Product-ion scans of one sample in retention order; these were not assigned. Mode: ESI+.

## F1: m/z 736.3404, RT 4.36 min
peak_mz 583.294 i 100, peak_mz 525.287 i 17, peak_mz 303.322 i 3, peak_mz 216.960 i 11, peak_mz 185.159 i 5, peak_mz 74.097 i 10

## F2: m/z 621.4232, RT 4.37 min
peak_mz 216.989 i 8, peak_mz 185.159 i 15, peak_mz 183.162 i 51, peak_mz 147.185 i 11, peak_mz 74.097 i 100

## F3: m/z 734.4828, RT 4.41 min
peak_mz 303.341 i 6, peak_mz 185.160 i 54, peak_mz 183.163 i 56, peak_mz 147.186 i 11, peak_mz 135.983 i 3, peak_mz 75.100 i 5, peak_mz 74.097 i 100

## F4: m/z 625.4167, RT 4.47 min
peak_mz 577.551 i 5, peak_mz 317.198 i 5, peak_mz 303.344 i 6, peak_mz 303.311 i 7, peak_mz 218.237 i 21, peak_mz 185.159 i 36, peak_mz 183.163 i 21, peak_mz 147.186 i 11, peak_mz 136.832 i 5, peak_mz 113.020 i 5, peak_mz 74.097 i 100

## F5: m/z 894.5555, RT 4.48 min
peak_mz 774.311 i 6, peak_mz 403.288 i 14, peak_mz 401.292 i 9, peak_mz 301.156 i 5, peak_mz 292.229 i 9, peak_mz 241.194 i 6, peak_mz 219.995 i 5, peak_mz 210.059 i 5, peak_mz 185.159 i 30, peak_mz 183.162 i 100, peak_mz 147.186 i 18, peak_mz 74.097 i 70

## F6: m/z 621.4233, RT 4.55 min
peak_mz 303.321 i 4, peak_mz 218.126 i 7, peak_mz 185.160 i 16, peak_mz 183.162 i 56, peak_mz 147.185 i 13, peak_mz 74.097 i 100

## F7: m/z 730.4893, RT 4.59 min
peak_mz 292.226 i 4, peak_mz 185.159 i 17, peak_mz 183.162 i 81, peak_mz 147.186 i 13, peak_mz 74.097 i 100

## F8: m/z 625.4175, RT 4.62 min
peak_mz 303.344 i 9, peak_mz 303.310 i 8, peak_mz 216.910 i 33, peak_mz 185.975 i 5, peak_mz 185.159 i 38, peak_mz 183.162 i 29, peak_mz 147.186 i 17, peak_mz 74.097 i 100

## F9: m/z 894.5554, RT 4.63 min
peak_mz 590.017 i 5, peak_mz 585.965 i 5, peak_mz 440.965 i 5, peak_mz 403.291 i 21, peak_mz 401.293 i 9, peak_mz 307.872 i 6, peak_mz 294.227 i 6, peak_mz 292.228 i 10, peak_mz 224.220 i 5, peak_mz 185.159 i 31, peak_mz 183.162 i 100, peak_mz 147.186 i 18, peak_mz 134.882 i 5, peak_mz 127.868 i 4, peak_mz 74.097 i 80

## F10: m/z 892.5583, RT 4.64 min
peak_mz 403.292 i 16, peak_mz 401.293 i 19, peak_mz 292.227 i 9, peak_mz 224.217 i 9, peak_mz 185.160 i 13, peak_mz 183.162 i 100, peak_mz 147.186 i 15, peak_mz 128.070 i 5, peak_mz 127.138 i 6, peak_mz 74.097 i 75

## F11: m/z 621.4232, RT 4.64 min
peak_mz 185.160 i 12, peak_mz 183.162 i 51, peak_mz 147.186 i 10, peak_mz 74.097 i 100

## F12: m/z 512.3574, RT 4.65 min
peak_mz 453.517 i 5, peak_mz 322.893 i 6, peak_mz 303.332 i 5, peak_mz 217.970 i 20, peak_mz 217.945 i 11, peak_mz 185.160 i 8, peak_mz 183.162 i 22, peak_mz 147.186 i 10, peak_mz 74.097 i 100, peak_mz 73.040 i 4, peak_mz 56.018 i 5

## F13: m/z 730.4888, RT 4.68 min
peak_mz 401.297 i 3, peak_mz 292.228 i 4, peak_mz 219.117 i 4, peak_mz 185.159 i 17, peak_mz 183.162 i 94, peak_mz 147.186 i 15, peak_mz 74.097 i 100

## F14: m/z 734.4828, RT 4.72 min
peak_mz 635.959 i 6, peak_mz 484.051 i 5, peak_mz 396.905 i 5, peak_mz 324.811 i 5, peak_mz 185.159 i 39, peak_mz 184.167 i 5, peak_mz 183.162 i 45, peak_mz 147.185 i 13, peak_mz 74.097 i 100

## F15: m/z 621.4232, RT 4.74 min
peak_mz 303.328 i 4, peak_mz 185.159 i 14, peak_mz 183.162 i 58, peak_mz 147.185 i 12, peak_mz 74.097 i 100

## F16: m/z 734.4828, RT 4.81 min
peak_mz 298.889 i 4, peak_mz 222.871 i 6, peak_mz 194.016 i 4, peak_mz 185.159 i 48, peak_mz 183.163 i 46, peak_mz 158.168 i 3, peak_mz 147.186 i 13, peak_mz 75.100 i 6, peak_mz 74.097 i 100

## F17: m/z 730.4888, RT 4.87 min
peak_mz 303.338 i 6, peak_mz 185.160 i 13, peak_mz 183.162 i 69, peak_mz 147.186 i 12, peak_mz 74.097 i 100

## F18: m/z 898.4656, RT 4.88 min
peak_mz 745.555 i 3, peak_mz 745.419 i 100, peak_mz 369.175 i 4, peak_mz 303.337 i 6, peak_mz 185.159 i 8, peak_mz 183.162 i 11, peak_mz 144.040 i 4, peak_mz 131.996 i 4, peak_mz 74.097 i 12

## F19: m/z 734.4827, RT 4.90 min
peak_mz 344.051 i 5, peak_mz 339.951 i 4, peak_mz 323.374 i 5, peak_mz 310.283 i 5, peak_mz 294.225 i 9, peak_mz 287.255 i 5, peak_mz 218.051 i 15, peak_mz 218.025 i 9, peak_mz 203.980 i 5, peak_mz 185.159 i 57, peak_mz 183.162 i 56, peak_mz 147.186 i 16, peak_mz 105.083 i 4, peak_mz 85.946 i 4, peak_mz 74.097 i 100

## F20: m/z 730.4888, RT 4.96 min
peak_mz 292.229 i 3, peak_mz 185.159 i 14, peak_mz 183.162 i 75, peak_mz 147.186 i 14, peak_mz 74.097 i 100

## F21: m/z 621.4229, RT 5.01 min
peak_mz 185.160 i 11, peak_mz 183.162 i 45, peak_mz 147.186 i 8, peak_mz 74.097 i 100

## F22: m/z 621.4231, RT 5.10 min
peak_mz 217.779 i 7, peak_mz 217.753 i 4, peak_mz 185.160 i 12, peak_mz 183.162 i 52, peak_mz 147.186 i 11, peak_mz 74.097 i 100

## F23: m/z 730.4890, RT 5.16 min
peak_mz 403.289 i 3, peak_mz 401.289 i 3, peak_mz 292.227 i 4, peak_mz 218.239 i 9, peak_mz 185.159 i 19, peak_mz 183.162 i 100, peak_mz 147.186 i 14, peak_mz 74.097 i 86

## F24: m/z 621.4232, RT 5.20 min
peak_mz 185.159 i 13, peak_mz 183.162 i 53, peak_mz 147.186 i 12, peak_mz 74.097 i 100

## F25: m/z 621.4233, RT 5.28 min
peak_mz 217.955 i 6, peak_mz 185.159 i 16, peak_mz 183.162 i 61, peak_mz 147.186 i 12, peak_mz 74.097 i 100

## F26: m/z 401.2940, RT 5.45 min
peak_mz 282.073 i 3, peak_mz 216.933 i 12, peak_mz 183.162 i 12, peak_mz 147.186 i 3, peak_mz 74.097 i 100

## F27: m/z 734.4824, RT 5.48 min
peak_mz 618.605 i 8, peak_mz 600.094 i 7, peak_mz 523.411 i 7, peak_mz 317.288 i 7, peak_mz 303.320 i 11, peak_mz 185.159 i 65, peak_mz 183.163 i 61, peak_mz 147.186 i 13, peak_mz 93.051 i 7, peak_mz 74.097 i 100

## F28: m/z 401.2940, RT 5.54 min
peak_mz 218.238 i 11, peak_mz 183.162 i 12, peak_mz 147.185 i 3, peak_mz 74.097 i 100

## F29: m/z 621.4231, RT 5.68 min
peak_mz 185.160 i 12, peak_mz 183.162 i 50, peak_mz 147.186 i 10, peak_mz 74.097 i 100

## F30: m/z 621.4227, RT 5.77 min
peak_mz 567.054 i 4, peak_mz 545.283 i 8, peak_mz 426.203 i 5, peak_mz 218.257 i 20, peak_mz 185.159 i 12, peak_mz 183.163 i 56, peak_mz 147.185 i 11, peak_mz 74.097 i 100

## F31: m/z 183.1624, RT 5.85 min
peak_mz 159.969 i 4, peak_mz 159.946 i 4, peak_mz 155.975 i 6, peak_mz 141.959 i 3, peak_mz 131.975 i 10, peak_mz 113.964 i 23, peak_mz 74.097 i 100, peak_mz 72.938 i 5, peak_mz 57.071 i 8

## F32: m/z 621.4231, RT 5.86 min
peak_mz 303.332 i 4, peak_mz 218.242 i 8, peak_mz 185.159 i 12, peak_mz 183.162 i 49, peak_mz 147.185 i 9, peak_mz 74.097 i 100

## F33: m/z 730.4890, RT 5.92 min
peak_mz 403.292 i 4, peak_mz 292.227 i 3, peak_mz 219.798 i 8, peak_mz 185.159 i 17, peak_mz 183.162 i 74, peak_mz 147.186 i 14, peak_mz 74.097 i 100

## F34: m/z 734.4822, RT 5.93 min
peak_mz 731.281 i 5, peak_mz 523.410 i 6, peak_mz 347.803 i 6, peak_mz 218.046 i 23, peak_mz 185.159 i 42, peak_mz 183.162 i 48, peak_mz 154.030 i 6, peak_mz 147.185 i 18, peak_mz 99.893 i 5, peak_mz 74.097 i 100

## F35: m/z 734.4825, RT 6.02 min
peak_mz 303.337 i 11, peak_mz 185.160 i 42, peak_mz 183.162 i 41, peak_mz 147.186 i 13, peak_mz 89.061 i 5, peak_mz 81.079 i 4, peak_mz 74.097 i 100, peak_mz 60.021 i 4

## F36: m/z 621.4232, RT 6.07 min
peak_mz 185.159 i 14, peak_mz 183.162 i 52, peak_mz 147.185 i 9, peak_mz 74.097 i 100

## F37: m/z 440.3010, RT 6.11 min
peak_mz 156.011 i 19, peak_mz 118.106 i 6, peak_mz 74.097 i 100, peak_mz 57.071 i 8

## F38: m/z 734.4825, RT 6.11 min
peak_mz 439.738 i 4, peak_mz 307.933 i 5, peak_mz 303.335 i 6, peak_mz 218.839 i 17, peak_mz 201.870 i 4, peak_mz 185.160 i 42, peak_mz 183.162 i 41, peak_mz 147.186 i 12, peak_mz 74.097 i 100, peak_mz 60.942 i 4

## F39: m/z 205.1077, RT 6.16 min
peak_mz 197.066 i 24, peak_mz 194.030 i 6, peak_mz 171.014 i 100, peak_mz 159.117 i 4, peak_mz 155.019 i 30, peak_mz 153.003 i 26, peak_mz 149.940 i 5, peak_mz 145.101 i 4, peak_mz 137.008 i 5, peak_mz 87.045 i 4

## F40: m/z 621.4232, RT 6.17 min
peak_mz 185.159 i 11, peak_mz 183.162 i 41, peak_mz 147.186 i 9, peak_mz 74.097 i 100

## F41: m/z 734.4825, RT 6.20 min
peak_mz 601.790 i 5, peak_mz 303.335 i 6, peak_mz 272.711 i 5, peak_mz 218.873 i 16, peak_mz 185.159 i 51, peak_mz 183.163 i 51, peak_mz 173.964 i 5, peak_mz 147.186 i 14, peak_mz 123.836 i 5, peak_mz 83.969 i 4, peak_mz 74.097 i 100

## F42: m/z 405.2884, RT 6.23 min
peak_mz 303.343 i 8, peak_mz 303.309 i 6, peak_mz 285.693 i 5, peak_mz 218.177 i 23, peak_mz 216.913 i 6, peak_mz 185.160 i 11, peak_mz 159.117 i 5, peak_mz 155.119 i 5, peak_mz 149.113 i 5, peak_mz 104.033 i 7, peak_mz 85.932 i 4, peak_mz 74.097 i 100, peak_mz 58.071 i 4

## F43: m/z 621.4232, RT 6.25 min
peak_mz 185.159 i 12, peak_mz 183.162 i 45, peak_mz 147.186 i 11, peak_mz 74.097 i 100

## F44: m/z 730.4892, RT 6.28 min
peak_mz 412.106 i 3, peak_mz 292.231 i 3, peak_mz 185.820 i 3, peak_mz 185.159 i 17, peak_mz 183.162 i 72, peak_mz 147.186 i 10, peak_mz 74.097 i 100

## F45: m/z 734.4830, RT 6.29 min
peak_mz 218.873 i 18, peak_mz 185.159 i 56, peak_mz 183.162 i 56, peak_mz 151.110 i 5, peak_mz 147.186 i 15, peak_mz 75.101 i 6, peak_mz 74.097 i 100

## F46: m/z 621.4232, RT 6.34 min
peak_mz 185.160 i 10, peak_mz 183.162 i 41, peak_mz 147.186 i 7, peak_mz 74.097 i 100

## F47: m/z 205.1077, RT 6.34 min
peak_mz 197.066 i 22, peak_mz 194.030 i 4, peak_mz 187.113 i 3, peak_mz 171.014 i 100, peak_mz 159.117 i 5, peak_mz 155.019 i 20, peak_mz 153.003 i 19, peak_mz 137.009 i 7, peak_mz 107.085 i 3, peak_mz 87.045 i 4

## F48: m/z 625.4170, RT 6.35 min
peak_mz 497.052 i 6, peak_mz 355.721 i 6, peak_mz 240.793 i 5, peak_mz 239.078 i 6, peak_mz 185.159 i 36, peak_mz 183.163 i 20, peak_mz 147.186 i 15, peak_mz 145.844 i 6, peak_mz 122.101 i 6, peak_mz 74.097 i 100

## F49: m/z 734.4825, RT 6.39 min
peak_mz 655.218 i 4, peak_mz 400.935 i 4, peak_mz 385.215 i 4, peak_mz 185.159 i 52, peak_mz 184.165 i 5, peak_mz 183.163 i 48, peak_mz 147.186 i 13, peak_mz 96.942 i 4, peak_mz 87.891 i 4, peak_mz 79.079 i 4, peak_mz 74.097 i 100

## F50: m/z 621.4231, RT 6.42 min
peak_mz 185.160 i 17, peak_mz 183.162 i 84, peak_mz 147.186 i 9, peak_mz 127.945 i 3, peak_mz 74.097 i 100, peak_mz 57.085 i 3

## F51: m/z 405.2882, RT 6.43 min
peak_mz 303.330 i 7, peak_mz 224.151 i 5, peak_mz 197.840 i 5, peak_mz 185.159 i 6, peak_mz 74.097 i 100, peak_mz 61.069 i 5, peak_mz 56.924 i 4

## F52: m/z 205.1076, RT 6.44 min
peak_mz 197.066 i 24, peak_mz 194.031 i 3, peak_mz 177.127 i 3, peak_mz 171.014 i 100, peak_mz 155.019 i 24, peak_mz 153.004 i 22, peak_mz 145.101 i 4, peak_mz 137.008 i 6

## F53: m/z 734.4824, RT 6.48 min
peak_mz 555.836 i 5, peak_mz 423.257 i 5, peak_mz 405.281 i 6, peak_mz 371.935 i 5, peak_mz 303.332 i 12, peak_mz 294.226 i 8, peak_mz 216.807 i 25, peak_mz 216.781 i 9, peak_mz 185.159 i 56, peak_mz 183.162 i 59, peak_mz 147.186 i 13, peak_mz 74.097 i 100

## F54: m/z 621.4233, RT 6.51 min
peak_mz 303.313 i 4, peak_mz 216.803 i 15, peak_mz 185.159 i 12, peak_mz 183.163 i 54, peak_mz 147.186 i 10, peak_mz 74.097 i 100

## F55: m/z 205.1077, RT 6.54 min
peak_mz 197.066 i 20, peak_mz 194.030 i 5, peak_mz 171.014 i 100, peak_mz 155.019 i 19, peak_mz 153.004 i 18, peak_mz 137.009 i 6, peak_mz 121.101 i 3

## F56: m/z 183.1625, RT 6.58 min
peak_mz 159.970 i 5, peak_mz 155.975 i 4, peak_mz 131.975 i 10, peak_mz 113.964 i 21, peak_mz 90.948 i 4, peak_mz 74.097 i 100, peak_mz 72.938 i 5, peak_mz 57.071 i 9

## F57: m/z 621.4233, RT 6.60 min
peak_mz 219.828 i 6, peak_mz 185.159 i 15, peak_mz 183.162 i 58, peak_mz 147.186 i 8, peak_mz 74.097 i 100

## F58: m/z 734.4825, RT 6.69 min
peak_mz 299.190 i 6, peak_mz 298.757 i 6, peak_mz 294.225 i 7, peak_mz 254.107 i 8, peak_mz 224.230 i 9, peak_mz 224.207 i 7, peak_mz 185.159 i 67, peak_mz 183.162 i 72, peak_mz 147.185 i 9, peak_mz 112.084 i 6, peak_mz 74.097 i 100, peak_mz 73.106 i 7

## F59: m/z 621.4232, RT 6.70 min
peak_mz 185.160 i 8, peak_mz 183.162 i 41, peak_mz 147.186 i 10, peak_mz 74.097 i 100

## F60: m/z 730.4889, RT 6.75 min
peak_mz 292.228 i 6, peak_mz 219.093 i 6, peak_mz 185.159 i 16, peak_mz 183.162 i 91, peak_mz 147.186 i 14, peak_mz 74.097 i 100

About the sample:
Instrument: Q Exactive HF
Preparation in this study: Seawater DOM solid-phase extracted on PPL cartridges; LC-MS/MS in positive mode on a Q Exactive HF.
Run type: pooled QC
Method: LC-MS/MS positive mode, Q Exactive HF
Dataset: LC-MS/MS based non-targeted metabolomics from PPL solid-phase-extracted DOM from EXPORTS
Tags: DOM, LC-MS/MS
Repository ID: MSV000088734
